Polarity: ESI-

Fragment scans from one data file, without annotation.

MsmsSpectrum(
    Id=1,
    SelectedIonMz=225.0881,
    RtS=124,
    m_z=[181.0982, 225.0881],
    rel_int=[58, 100]
)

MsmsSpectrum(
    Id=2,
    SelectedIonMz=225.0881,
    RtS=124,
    m_z=[181.0987, 225.0885],
    rel_int=[79, 100]
)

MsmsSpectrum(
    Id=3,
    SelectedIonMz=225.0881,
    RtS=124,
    m_z=[181.0985, 225.0883],
    rel_int=[76, 100]
)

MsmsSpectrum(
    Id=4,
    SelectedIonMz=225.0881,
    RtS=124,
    m_z=[181.0980, 225.0880],
    rel_int=[77, 100]
)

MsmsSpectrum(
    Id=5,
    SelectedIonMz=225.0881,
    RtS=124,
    m_z=[181.0983, 225.0882],
    rel_int=[67, 100]
)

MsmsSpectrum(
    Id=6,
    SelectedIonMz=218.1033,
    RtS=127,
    m_z=[218.1034],
    rel_int=[100]
)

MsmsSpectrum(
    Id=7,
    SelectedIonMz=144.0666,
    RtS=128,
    m_z=[144.0662],
    rel_int=[100]
)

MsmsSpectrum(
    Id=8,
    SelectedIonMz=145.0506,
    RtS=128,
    m_z=[144.0666, 145.0506, 145.0697],
    rel_int=[100, 23, 7]
)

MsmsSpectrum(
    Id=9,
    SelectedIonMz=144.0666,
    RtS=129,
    m_z=[144.0666],
    rel_int=[100]
)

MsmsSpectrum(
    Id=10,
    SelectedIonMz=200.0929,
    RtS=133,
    m_z=[128.0717, 200.0930],
    rel_int=[69, 100]
)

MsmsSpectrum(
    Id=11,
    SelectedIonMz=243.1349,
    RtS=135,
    m_z=[102.0563, 243.1350],
    rel_int=[43, 100]
)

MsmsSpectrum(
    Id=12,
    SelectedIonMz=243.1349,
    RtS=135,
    m_z=[102.0561, 243.1351],
    rel_int=[100, 92]
)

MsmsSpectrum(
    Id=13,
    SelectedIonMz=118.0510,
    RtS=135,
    m_z=[118.0510],
    rel_int=[100]
)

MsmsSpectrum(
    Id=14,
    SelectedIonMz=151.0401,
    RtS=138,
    m_z=[151.0265],
    rel_int=[100]
)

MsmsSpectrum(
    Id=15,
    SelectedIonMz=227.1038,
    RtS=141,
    m_z=[227.1038],
    rel_int=[100]
)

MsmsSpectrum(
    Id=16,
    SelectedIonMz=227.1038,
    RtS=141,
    m_z=[183.1138, 227.1037],
    rel_int=[42, 100]
)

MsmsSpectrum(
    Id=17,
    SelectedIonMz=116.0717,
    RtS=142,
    m_z=[115.9207, 116.0717],
    rel_int=[63, 100]
)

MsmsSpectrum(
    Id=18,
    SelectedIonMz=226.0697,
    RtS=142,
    m_z=[158.0824],
    rel_int=[100]
)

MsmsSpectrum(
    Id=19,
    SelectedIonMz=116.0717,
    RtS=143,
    m_z=[116.0717],
    rel_int=[100]
)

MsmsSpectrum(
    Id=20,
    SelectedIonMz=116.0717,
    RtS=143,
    m_z=[99.9258, 116.0717],
    rel_int=[83, 100]
)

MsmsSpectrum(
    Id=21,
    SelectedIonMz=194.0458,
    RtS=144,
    m_z=[194.0459],
    rel_int=[100]
)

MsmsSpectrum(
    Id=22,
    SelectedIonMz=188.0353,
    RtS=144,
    m_z=[188.0353],
    rel_int=[100]
)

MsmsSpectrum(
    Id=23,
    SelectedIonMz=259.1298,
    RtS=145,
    m_z=[188.0353, 259.1298],
    rel_int=[22, 100]
)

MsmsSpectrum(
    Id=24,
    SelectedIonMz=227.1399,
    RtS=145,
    m_z=[227.1400],
    rel_int=[100]
)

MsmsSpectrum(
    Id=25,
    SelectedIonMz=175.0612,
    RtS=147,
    m_z=[175.0611],
    rel_int=[100]
)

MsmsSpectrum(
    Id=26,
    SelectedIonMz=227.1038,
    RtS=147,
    m_z=[183.1140, 227.1041],
    rel_int=[100, 94]
)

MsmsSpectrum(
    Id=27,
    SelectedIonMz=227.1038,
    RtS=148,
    m_z=[183.1140, 227.1039],
    rel_int=[100, 92]
)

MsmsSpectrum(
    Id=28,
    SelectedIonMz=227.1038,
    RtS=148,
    m_z=[227.1036],
    rel_int=[100]
)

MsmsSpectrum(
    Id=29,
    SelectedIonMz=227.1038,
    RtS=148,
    m_z=[183.1141, 227.1035],
    rel_int=[100, 91]
)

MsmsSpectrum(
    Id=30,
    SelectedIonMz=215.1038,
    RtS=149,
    m_z=[214.1085, 215.1038],
    rel_int=[18, 100]
)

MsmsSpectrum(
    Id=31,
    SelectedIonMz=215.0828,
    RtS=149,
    m_z=[74.0245, 143.1191],
    rel_int=[45, 100]
)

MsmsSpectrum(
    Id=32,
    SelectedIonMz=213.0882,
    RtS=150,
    m_z=[126.0019, 213.0883],
    rel_int=[100, 20]
)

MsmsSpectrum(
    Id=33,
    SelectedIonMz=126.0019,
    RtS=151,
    m_z=[126.0019],
    rel_int=[100]
)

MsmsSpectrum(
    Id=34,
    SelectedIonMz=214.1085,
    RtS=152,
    m_z=[102.0560, 214.1085],
    rel_int=[100, 52]
)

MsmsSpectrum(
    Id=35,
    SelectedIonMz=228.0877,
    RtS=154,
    m_z=[84.0453, 228.0860],
    rel_int=[100, 12]
)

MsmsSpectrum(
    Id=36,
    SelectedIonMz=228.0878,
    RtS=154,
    m_z=[84.0455, 228.0862],
    rel_int=[100, 12]
)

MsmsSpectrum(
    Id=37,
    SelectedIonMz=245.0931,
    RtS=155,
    m_z=[228.0878, 229.0911, 245.0931],
    rel_int=[100, 11, 14]
)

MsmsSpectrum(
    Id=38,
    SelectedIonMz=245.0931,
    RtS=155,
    m_z=[143.0615],
    rel_int=[100]
)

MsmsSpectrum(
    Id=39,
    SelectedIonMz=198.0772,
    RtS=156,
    m_z=[198.0773],
    rel_int=[100]
)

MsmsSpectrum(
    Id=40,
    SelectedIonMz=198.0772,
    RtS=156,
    m_z=[97.0297, 154.0875, 198.0773],
    rel_int=[100, 40, 43]
)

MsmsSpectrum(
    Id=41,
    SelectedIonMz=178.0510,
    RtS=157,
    m_z=[178.0510],
    rel_int=[100]
)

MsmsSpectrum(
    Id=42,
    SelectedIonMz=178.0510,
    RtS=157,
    m_z=[134.0612, 178.0510],
    rel_int=[100, 22]
)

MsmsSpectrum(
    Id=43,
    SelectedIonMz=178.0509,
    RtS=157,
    m_z=[134.0614, 178.0511],
    rel_int=[100, 24]
)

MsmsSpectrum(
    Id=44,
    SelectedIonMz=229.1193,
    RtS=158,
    m_z=[229.1194],
    rel_int=[100]
)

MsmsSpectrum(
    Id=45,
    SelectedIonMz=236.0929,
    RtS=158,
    m_z=[180.0668, 236.0928],
    rel_int=[73, 100]
)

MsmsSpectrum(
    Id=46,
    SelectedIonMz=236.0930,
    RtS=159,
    m_z=[180.0668, 236.0929],
    rel_int=[78, 100]
)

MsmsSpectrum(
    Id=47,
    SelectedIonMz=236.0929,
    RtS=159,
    m_z=[180.0666, 236.0927],
    rel_int=[92, 100]
)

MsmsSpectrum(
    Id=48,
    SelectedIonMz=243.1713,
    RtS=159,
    m_z=[243.1713],
    rel_int=[100]
)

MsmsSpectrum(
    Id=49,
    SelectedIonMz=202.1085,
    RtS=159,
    m_z=[202.1086],
    rel_int=[100]
)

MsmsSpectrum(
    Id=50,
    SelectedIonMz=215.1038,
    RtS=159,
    m_z=[215.1039],
    rel_int=[100]
)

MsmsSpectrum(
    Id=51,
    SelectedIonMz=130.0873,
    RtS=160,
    m_z=[130.0873],
    rel_int=[100]
)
